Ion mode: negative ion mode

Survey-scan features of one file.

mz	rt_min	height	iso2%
708.536	15.86	5.2e1	-
687.508	15.86	4.2e1	-
973.477	15.86	3.3e1	-
801.591	15.86	3.0e1	-
774.427	15.87	5.9e1	-
641.464	15.87	4.6e1	-
970.465	15.87	4.5e1	-
805.612	15.87	3.3e1	-
515.425	15.87	1.9e1	-
325.185	15.88	4.3e1	-
773.567	15.88	4.0e1	-
679.521	15.88	2.8e1	-
563.423	15.88	2.2e1	-
862.368	15.88	1.5e1	-
657.513	15.90	6.5e1	-
873.603	15.90	2.1e1	-
709.551	15.91	6.5e1	-
437.335	15.91	4.8e1	-
495.336	15.91	6.7e1	-
972.467	15.91	5.1e1	-
407.264	15.91	4.1e1	-
729.505	15.91	3.0e1	-
349.235	15.91	2.9e1	-
791.549	15.91	2.6e1	-
860.584	15.91	2.4e1	-
221.843	15.92	5.2e1	-
466.341	15.92	4.6e1	-
829.594	15.92	4.5e1	-
199.852	15.92	3.8e1	-
234.821	15.92	2.6e1	-
594.167	15.92	2.1e1	-
772.564	15.92	1.8e1	-
847.387	15.93	4.0e1	-
101.932	15.93	3.5e1	-
871.645	15.93	2.1e1	-
583.427	15.93	1.7e1	-
724.523	15.93	1.3e1	-
671.510	15.94	7.0e1	-
845.370	15.94	4.6e1	-
679.501	15.94	2.9e1	-
